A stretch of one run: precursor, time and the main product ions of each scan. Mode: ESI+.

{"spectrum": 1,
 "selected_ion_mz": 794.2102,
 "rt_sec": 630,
 "mzs": [84.0827, 267.1822, 305.1697, 335.2206, 491.3197, 491.8390, 561.3505, 723.4893, 724.0020, 740.5070, 744.8407, 745.1713, 749.8411, 753.7902, 755.5114, 774.2090, 774.5270, 774.8620, 775.4976, 788.9393, 791.1304, 791.1802, 791.5745, 791.9036, 792.0513, 792.2215, 792.5587, 794.2089],
 "intensities": [0.05, 0.05, 0.05, 0.09, 0.06, 0.05, 0.07, 0.06, 0.05, 0.05, 0.08, 0.07, 0.05, 0.05, 0.05, 0.15, 0.06, 0.18, 0.08, 0.06, 0.07, 0.07, 0.15, 0.07, 0.05, 0.08, 0.08, 1.00]}

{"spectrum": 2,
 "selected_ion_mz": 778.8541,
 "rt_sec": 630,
 "mzs": [175.1308, 233.1730, 272.1777, 311.1876, 455.2346, 553.3622, 609.0416, 725.4930, 725.8349, 726.1694, 754.6370, 755.5291, 759.5107, 759.8506, 760.1951, 760.5205, 760.8694, 774.5251, 774.8578, 775.1973, 775.3065, 775.4714, 775.5272, 775.8754, 776.0638, 776.2061, 776.5367, 778.8627],
 "intensities": [0.18, 0.13, 0.09, 0.09, 0.09, 0.09, 0.10, 0.12, 0.17, 0.09, 0.12, 0.10, 0.35, 0.39, 0.16, 0.11, 0.12, 0.45, 1.00, 0.89, 0.11, 0.17, 0.56, 0.20, 0.13, 0.12, 0.27, 0.38]}

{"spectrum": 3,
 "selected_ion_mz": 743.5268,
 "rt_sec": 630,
 "mzs": [99.0811, 101.0950, 175.1333, 206.1394, 215.1461, 247.8256, 267.1785, 273.1902, 286.8590, 325.2226, 371.2459, 383.2678, 438.2794, 447.3048, 467.3119, 496.3299, 505.3333, 554.8810, 737.5175, 738.1843, 739.8358, 739.9860, 740.1819, 740.4980, 740.8389, 741.0114, 741.5317, 743.5300],
 "intensities": [0.28, 0.35, 0.63, 0.28, 0.27, 0.29, 0.30, 0.27, 0.31, 0.57, 0.28, 0.27, 0.36, 0.29, 0.48, 0.36, 0.36, 0.27, 0.69, 0.32, 0.35, 0.31, 0.56, 0.65, 0.27, 0.29, 0.66, 1.00]}

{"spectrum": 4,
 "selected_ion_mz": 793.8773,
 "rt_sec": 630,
 "mzs": [175.1391, 331.2098, 373.9257, 467.3047, 476.4008, 483.3244, 554.3714, 561.3616, 569.3854, 578.8644, 661.4281, 744.8385, 745.1828, 750.7349, 751.1024, 753.0181, 753.2842, 759.5054, 774.1882, 774.4554, 789.8584, 790.1906, 791.2228, 791.5520, 791.7850, 791.8901, 792.2282, 793.8799],
 "intensities": [0.04, 0.06, 0.05, 0.03, 0.04, 0.03, 0.07, 0.04, 0.04, 0.04, 0.04, 0.10, 0.08, 0.05, 0.04, 0.07, 0.04, 0.05, 0.05, 0.03, 0.05, 0.05, 0.05, 0.05, 0.05, 0.04, 0.12, 1.00]}

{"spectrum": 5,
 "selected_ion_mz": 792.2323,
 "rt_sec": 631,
 "mzs": [121.0623, 186.1264, 215.1393, 250.8372, 313.1989, 373.9230, 389.2602, 424.2748, 452.9489, 561.3625, 569.3852, 589.0083, 591.3970, 744.8491, 745.1833, 745.5074, 745.8297, 760.1812, 788.1953, 788.2379, 788.5285, 788.8628, 789.2062, 789.5281, 789.8791, 790.2028, 790.2968, 790.5432],
 "intensities": [0.27, 0.26, 0.36, 0.25, 0.35, 0.26, 0.26, 0.27, 0.26, 0.37, 0.42, 0.26, 0.29, 0.42, 0.54, 0.29, 0.38, 0.33, 0.80, 0.38, 0.35, 0.59, 1.00, 0.91, 0.29, 0.32, 0.26, 0.33]}
